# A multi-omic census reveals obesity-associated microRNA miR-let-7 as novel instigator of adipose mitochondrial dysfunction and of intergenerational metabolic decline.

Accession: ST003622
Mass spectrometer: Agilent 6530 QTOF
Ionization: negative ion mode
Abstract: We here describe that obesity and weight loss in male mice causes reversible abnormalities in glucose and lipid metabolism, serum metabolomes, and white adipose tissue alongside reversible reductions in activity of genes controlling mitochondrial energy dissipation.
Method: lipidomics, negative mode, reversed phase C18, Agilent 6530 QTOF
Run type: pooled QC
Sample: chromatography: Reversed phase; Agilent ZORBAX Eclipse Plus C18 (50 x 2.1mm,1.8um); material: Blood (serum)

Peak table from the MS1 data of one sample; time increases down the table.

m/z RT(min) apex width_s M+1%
288.996 13.59 1.6e3 5 -
793.017 13.59 1.4e3 32 -
711.022 13.59 1.2e3 6 -
363.985 13.59 1.2e3 6 -
456.024 13.60 1.1e3 6 -
594.986 13.61 1.1e3 19 -
447.032 13.62 3.0e3 5 -
446.982 13.63 3.0e3 21 -
309.173 13.63 1.5e3 16 -
691.999 13.63 1.4e3 45 -
101.000 13.63 2.6e3 16 -
456.999 13.63 1.5e3 31 -
150.997 13.63 1.1e3 3 -
531.010 13.64 1.4e3 10 -
363.132 13.64 1.2e3 4 -
1176.986 13.64 1.1e3 25 -
963.020 13.64 1.1e3 7 -
528.984 13.65 2.3e3 6 -
102.934 13.65 1.3e3 15 -
294.184 13.65 1.1e3 5 -
327.114 13.68 1.2e3 15 -
435.162 13.68 1.1e3 12 -
613.011 13.68 2.3e3 73 -
241.096 13.68 1.5e3 10 -
385.171 13.68 1.2e3 6 -
941.014 13.68 1.1e3 12 -
197.964 13.69 1.6e3 31 -
896.995 13.69 1.3e3 47 -
774.001 13.69 1.2e3 42 -
422.999 13.69 1.2e3 5 -
499.035 13.70 2.1e3 5 -
745.031 13.70 1.8e3 37 -
363.988 13.70 1.1e3 9 -
531.020 13.71 1.3e3 5 -
212.103 13.71 1.2e3 3 -
520.962 13.72 1.7e3 3 -
271.084 13.72 1.6e3 7 -
642.996 13.72 1.5e3 54 -
800.019 13.72 1.2e3 11 -
478.993 13.73 1.1e3 25 -
814.994 13.73 1.6e3 90 -
270.092 13.73 1.4e3 19 -
181.070 13.73 1.2e3 4 -
939.002 13.73 1.2e3 72 -
301.010 13.73 1.2e3 6 -
594.975 13.73 1.1e3 10 -
146.973 13.73 1.1e3 11 -
221.003 13.74 1.2e3 6 -
171.099 13.74 1.1e3 16 -
456.023 13.74 1.1e3 6 -
486.990 13.75 1.4e3 40 -
373.202 13.75 1.3e3 34 -
775.007 13.76 1.7e3 21 -
139.008 13.76 1.6e3 69 -
949.011 13.76 1.4e3 76 -
241.092 13.76 1.3e3 4 -
367.031 13.76 1.2e3 9 -
527.991 13.76 1.2e3 3 -
370.008 13.77 1.3e3 13 -
297.244 13.77 1.2e3 11 -
512.352 13.77 1.1e3 25 -
1029.023 13.78 1.3e3 14 -
629.021 13.78 1.4e3 82 -
777.017 13.79 1.5e3 21 -
423.121 13.79 1.2e3 3 -
702.029 13.80 1.6e3 91 -
422.134 13.80 1.3e3 8 -
353.209 13.80 1.1e3 10 -
594.980 13.81 1.1e3 10 -
182.991 13.81 1.1e3 14 -
401.129 13.81 1.1e3 4 -
101.017 13.82 1.9e3 8 -
294.179 13.82 1.1e3 3 -
359.189 13.82 1.1e3 9 -
155.030 13.83 1.6e3 6 -
523.331 13.83 1.2e3 32 -
225.025 13.84 2.2e3 19 -
169.062 13.84 1.4e3 22 -
309.178 13.84 1.4e3 12 -
289.017 13.84 1.3e3 7 -
170.008 13.84 1.1e3 3 -
528.986 13.85 2.3e3 4 -
445.989 13.85 1.3e3 44 -
146.969 13.85 1.2e3 11 -
219.010 13.85 1.1e3 4 -
301.006 13.86 1.3e3 8 -
447.027 13.87 3.2e3 8 -
241.096 13.87 1.5e3 14 -
200.973 13.87 1.5e3 56 -
203.103 13.87 1.4e3 43 -
774.010 13.87 1.1e3 3 -
225.027 13.88 1.9e3 7 -
745.032 13.88 1.5e3 5 -
531.014 13.88 1.3e3 9 -
1023.014 13.88 1.2e3 19 -
827.024 13.88 1.2e3 25 -
171.100 13.88 1.2e3 9 -
363.987 13.88 1.1e3 15 -
486.987 13.89 1.3e3 9 -
139.010 13.89 1.3e3 12 -
793.011 13.89 1.1e3 8 -
311.167 13.90 1.7e3 30 -
449.018 13.90 1.5e3 33 -
271.088 13.91 1.7e3 3 -
203.032 13.92 1.6e3 22 -
363.139 13.92 1.2e3 18 -
253.032 13.92 2.1e3 29 -
938.007 13.92 1.1e3 17 -
800.015 13.93 1.5e3 7 -
547.018 13.93 1.2e3 44 -
370.012 13.93 1.2e3 4 -
958.978 13.93 1.1e3 6 -
233.034 13.93 1.1e3 3 -
440.998 13.94 2.6e3 120 -
520.965 13.94 2.3e3 10 -
308.000 13.94 2.2e3 35 -
422.136 13.94 1.5e3 7 -
301.008 13.94 1.4e3 24 -
792.862 13.94 1.3e3 15 -
676.985 13.94 1.2e3 22 -
859.016 13.94 1.2e3 58 -
302.999 13.94 1.1e3 3 -
363.249 13.94 1.1e3 15 -
233.030 13.95 1.6e3 13 -
656.886 13.95 1.1e3 11 -
155.029 13.96 1.7e3 19 -
483.130 13.96 1.1e3 10 -
423.116 13.97 1.1e3 6 -
100.998 13.97 2.2e3 5 -
423.125 13.97 1.2e3 4 -
239.002 13.97 1.1e3 10 -
447.020 13.98 3.3e3 3 -
963.036 13.98 1.1e3 8 -
271.086 13.99 1.8e3 9 -
881.030 13.99 1.3e3 55 -
270.093 13.99 1.3e3 9 -
457.004 14.00 1.4e3 7 -
294.179 14.00 1.2e3 15 -
468.309 14.00 1.2e3 9 -
353.212 14.00 1.2e3 10 -
146.971 14.00 1.1e3 7 -
979.001 14.00 1.1e3 19 -
297.243 14.00 1.1e3 16 -
447.030 14.01 3.2e3 4 28
101.002 14.01 2.4e3 6 -
560.993 14.01 1.1e3 66 -
529.002 14.02 2.9e3 13 -
373.202 14.02 1.3e3 16 -
142.119 14.02 1.3e3 3 -
202.033 14.02 1.2e3 7 -
169.065 14.02 1.1e3 4 -
179.060 14.02 1.5e3 30 -
359.187 14.02 1.2e3 7 -
299.147 14.02 1.1e3 16 -
441.001 14.03 2.5e3 4 -
777.016 14.03 1.5e3 12 -
651.002 14.03 1.3e3 7 -
286.187 14.03 1.2e3 6 -
239.001 14.03 1.2e3 3 -
882.022 14.04 1.1e3 29 -
1094.994 14.04 1.1e3 31 -
217.122 14.05 1.5e3 7 -
1038.022 14.05 1.1e3 20 -
447.019 14.06 3.3e3 4 -
1021.003 14.06 1.1e3 38 -
693.005 14.06 2.4e3 56 -
650.993 14.06 1.7e3 25 -
455.196 14.06 1.1e3 8 -
170.008 14.07 1.1e3 13 -
400.148 14.07 1.1e3 16 -
963.025 14.07 1.1e3 7 -
486.987 14.08 1.2e3 5 -
181.072 14.08 1.1e3 4 -
857.020 14.09 1.4e3 8 -
212.102 14.09 1.2e3 2 -
449.021 14.10 1.6e3 14 -
745.039 14.11 1.8e3 30 -
241.093 14.11 1.4e3 3 -
325.183 14.11 1.4e3 38 -
985.007 14.11 1.3e3 27 -
327.112 14.11 1.1e3 33 -
611.005 14.11 2.9e3 47 -
382.133 14.11 1.4e3 11 -
512.350 14.11 1.1e3 4 -
1031.011 14.11 1.1e3 27 -
101.001 14.12 2.9e3 7 -
311.169 14.12 1.7e3 10 -
139.008 14.12 1.4e3 23 -
486.994 14.12 1.3e3 3 -
404.993 14.12 1.1e3 27 -
383.016 14.12 1.1e3 3 -
456.998 14.13 1.4e3 6 -
446.201 14.13 1.2e3 5 -
447.030 14.14 3.2e3 4 -
446.981 14.14 3.1e3 5 -
101.017 14.14 1.9e3 11 -
217.122 14.14 1.5e3 2 -
538.025 14.14 1.4e3 37 -
422.991 14.14 1.1e3 4 -
253.035 14.16 1.6e3 10 -
